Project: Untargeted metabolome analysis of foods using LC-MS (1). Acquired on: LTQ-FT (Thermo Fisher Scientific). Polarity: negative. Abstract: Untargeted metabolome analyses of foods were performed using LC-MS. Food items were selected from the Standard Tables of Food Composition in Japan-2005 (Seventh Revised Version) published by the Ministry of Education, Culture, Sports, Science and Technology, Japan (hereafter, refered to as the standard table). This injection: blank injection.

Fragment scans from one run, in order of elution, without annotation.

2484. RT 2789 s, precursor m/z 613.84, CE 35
293.29 12
306.76 10
475.35 5
484.39 17
501.01 14
514.04 9
522.05 25
524.03 17
528.05 29
529.46 10
539.55 7
545.72 7
550.91 7
560.06 20
567.34 46
567.96 89
569.91 7
572.77 45
574.87 28
577.49 12
590.44 100
591.59 16
595.56 79
598.97 42
604.59 51

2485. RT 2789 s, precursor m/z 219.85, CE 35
201.05 100
201.90 29

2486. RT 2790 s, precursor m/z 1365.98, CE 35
516.12 36
1206.04 100

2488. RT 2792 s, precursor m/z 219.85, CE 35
201.08 100
202.03 23

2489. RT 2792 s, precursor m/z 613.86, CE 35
409.46 25
431.01 42
476.75 15
487.78 23
527.72 15
539.67 15
541.44 11
545.08 17
545.83 13
551.41 18
558.94 14
567.10 64
568.14 21
570.11 80
578.14 51
591.00 34
592.77 100
594.82 34
596.57 98
604.44 12
613.78 7

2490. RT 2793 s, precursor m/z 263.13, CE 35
185.17 8
201.11 11
211.20 4
216.98 9
219.13 46
226.87 10
245.12 100

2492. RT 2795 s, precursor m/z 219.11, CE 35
175.05 7
182.87 4
201.08 100
201.91 8

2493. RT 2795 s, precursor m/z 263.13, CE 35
175.05 5
185.13 5
201.14 11
217.02 9
219.06 51
221.20 7
227.16 7
245.14 100

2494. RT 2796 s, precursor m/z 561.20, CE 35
205.03 18
269.19 8
320.66 5
344.22 6
356.97 8
424.80 19
458.01 6
461.94 12
472.11 10
474.53 7
487.30 14
488.26 11
498.39 24
500.94 20
515.21 43
515.91 30
517.41 19
519.92 16
524.80 9
533.31 8
543.00 46
543.87 100
551.47 17
552.84 29

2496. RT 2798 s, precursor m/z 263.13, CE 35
184.98 7
201.24 18
203.32 4
219.03 45
227.04 7
245.15 100

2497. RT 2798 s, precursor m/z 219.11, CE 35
201.01 100
201.81 6

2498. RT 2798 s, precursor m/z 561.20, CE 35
405.16 7
433.68 5
448.28 6
502.65 17
514.95 96
516.43 13
519.94 9
523.81 8
537.43 5
542.90 100
543.61 14
552.00 39
557.99 13

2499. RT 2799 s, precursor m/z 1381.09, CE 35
1274.98 68
1322.87 59
1353.96 45
1381.03 100

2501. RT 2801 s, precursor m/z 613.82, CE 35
427.15 21
457.04 9
464.75 28
468.15 13
483.91 10
497.45 6
525.45 9
536.87 40
539.65 18
541.59 13
542.30 9
551.21 54
551.94 47
553.36 8
557.99 14
561.07 16
566.93 100
568.05 21
569.79 42
578.05 64
586.78 47
594.97 14
595.96 73
597.26 20

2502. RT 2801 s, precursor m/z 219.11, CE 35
175.15 4
201.08 100
201.95 8

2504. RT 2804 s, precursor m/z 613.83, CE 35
227.19 25
388.27 13
441.64 39
448.40 31
465.00 26
467.32 28
480.92 32
482.02 16
483.20 31
486.22 28
495.89 12
513.51 21
521.43 20
526.06 22
529.15 8
533.80 35
541.20 8
550.06 44
551.27 83
567.27 38
568.03 12
568.82 14
571.98 20
577.57 15
586.19 22
590.41 51
592.53 56
594.95 100
595.88 76
604.14 30
613.80 17

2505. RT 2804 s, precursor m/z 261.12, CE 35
217.01 5
225.19 32
243.07 100

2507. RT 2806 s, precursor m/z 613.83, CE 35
356.02 35
368.18 20
475.80 15
482.12 28
493.24 22
523.16 37
527.37 12
539.13 16
541.19 21
543.23 24
546.14 11
550.53 7
551.46 100
564.24 20
567.09 83
568.38 94
570.95 23
573.78 28
574.51 36
577.06 17
586.19 10
586.83 12
595.33 39
596.16 15
597.21 39
599.81 15
604.63 24
613.79 37

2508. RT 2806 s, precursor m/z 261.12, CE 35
225.19 29
243.18 100

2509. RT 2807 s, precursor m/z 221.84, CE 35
106.78 5
176.79 19
202.96 64
203.86 100
222.00 8

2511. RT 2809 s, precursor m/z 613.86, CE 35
357.22 33
372.38 36
460.41 9
467.81 34
471.03 10
495.44 14
499.76 27
517.71 10
524.32 79
525.74 18
529.94 16
532.88 18
541.06 100
542.01 88
545.37 11
557.09 25
567.68 80
575.34 34
577.45 33
578.58 10
585.96 16
595.57 100
596.22 33
598.72 26

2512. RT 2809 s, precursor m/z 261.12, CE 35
217.01 9
225.08 30
243.16 100

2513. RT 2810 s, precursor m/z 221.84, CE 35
118.87 4
149.58 5
161.81 9
164.07 11
175.90 5
176.98 7
177.96 15
179.11 20
201.51 11
203.03 100
203.81 96
221.83 33

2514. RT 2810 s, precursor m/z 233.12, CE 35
215.16 100
233.15 4

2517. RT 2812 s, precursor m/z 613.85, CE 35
284.13 6
321.18 5
335.11 8
361.21 9
457.75 19
491.37 15
513.22 6
532.31 4
536.40 7
548.88 9
552.81 42
567.14 60
569.06 12
577.79 10
585.47 14
591.13 5
592.06 28
595.08 6
596.18 100
597.75 12
605.11 32

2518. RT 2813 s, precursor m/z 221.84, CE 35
96.79 4
149.03 6
176.00 8
176.92 4
203.22 79
203.92 100
204.98 6

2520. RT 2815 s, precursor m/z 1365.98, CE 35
1293.50 100
1347.27 28

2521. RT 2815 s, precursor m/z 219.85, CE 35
201.08 100
202.02 22

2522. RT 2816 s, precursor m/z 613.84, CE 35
241.10 6
371.07 7
403.43 12
484.17 7
486.46 9
497.10 27
516.80 8
517.46 10
523.97 10
528.27 24
530.03 6
539.40 30
542.24 24
554.59 7
567.23 100
570.03 7
577.92 9
579.79 24
581.98 24
583.59 4
586.98 12
595.05 28
596.05 44
596.77 22
600.46 33
613.91 7

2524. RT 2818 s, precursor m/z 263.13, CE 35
201.20 12
219.06 34
227.08 12
245.10 100
